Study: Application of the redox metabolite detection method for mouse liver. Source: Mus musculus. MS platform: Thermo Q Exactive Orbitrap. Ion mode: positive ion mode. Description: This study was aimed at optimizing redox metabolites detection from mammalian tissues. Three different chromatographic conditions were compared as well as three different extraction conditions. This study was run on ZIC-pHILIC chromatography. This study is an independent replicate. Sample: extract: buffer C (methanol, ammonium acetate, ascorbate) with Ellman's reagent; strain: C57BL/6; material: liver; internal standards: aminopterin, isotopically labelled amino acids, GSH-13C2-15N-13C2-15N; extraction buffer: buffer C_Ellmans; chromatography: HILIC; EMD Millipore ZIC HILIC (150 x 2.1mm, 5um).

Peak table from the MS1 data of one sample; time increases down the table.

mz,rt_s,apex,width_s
232.842,1236,3.4e5,38
370.753,1236,2.7e5,38
276.831,1236,2.3e5,38
96.928,1236,2.1e5,39
638.699,1236,8.9e4,33
180.872,1236,8.2e4,39
378.785,1236,7.6e4,33
416.741,1236,7.6e4,33
676.655,1236,7.1e4,32
798.593,1236,5.3e4,41
652.611,1236,5.0e4,30
640.698,1236,4.8e4,27
776.611,1236,4.7e4,32
636.637,1236,4.4e4,42
553.654,1236,4.0e4,14
800.591,1236,3.7e4,36
836.548,1236,3.7e4,39
674.590,1236,3.6e4,36
626.645,1236,3.4e4,6
607.667,1236,3.2e4,29
637.668,1236,3.2e4,27
615.654,1236,3.2e4,20
690.564,1236,2.9e4,21
900.547,1236,2.8e4,30
614.623,1236,2.7e4,20
852.523,1237,4.4e4,27
774.546,1237,3.3e4,32
816.566,1237,3.3e4,23
756.601,1237,2.6e4,20
916.521,1239,3.1e4,24
438.788,1239,3.0e4,29
706.623,1239,2.8e4,20
614.655,1240,8.4e4,32
616.653,1240,5.9e4,24
592.609,1240,4.4e4,27
525.691,1240,3.8e4,15
754.565,1240,3.5e4,30
778.610,1240,3.4e4,30
712.548,1240,3.2e4,27
564.643,1240,3.0e4,11
476.744,1242,1.2e5,32
576.700,1242,1.1e5,32
552.656,1242,7.3e4,29
590.611,1242,6.1e4,27
714.610,1242,5.8e4,27
814.568,1242,4.7e4,24
526.690,1242,4.3e4,14
700.636,1242,3.6e4,17
854.521,1242,3.2e4,20
545.667,1242,3.0e4,36
510.664,1242,2.9e4,30
657.645,1242,2.7e4,24
664.633,1242,2.6e4,9
278.829,1243,7.3e4,39
752.567,1243,4.3e4,30
716.609,1243,4.3e4,30
452.699,1245,1.3e5,32
574.638,1245,6.4e4,44
554.653,1245,4.8e4,35
318.783,1245,3.9e4,42
131.086,1245,2.8e4,14
898.548,1245,2.7e4,36
660.682,1246,4.5e4,47
662.680,1248,2.7e4,41
470.701,1249,3.0e4,29
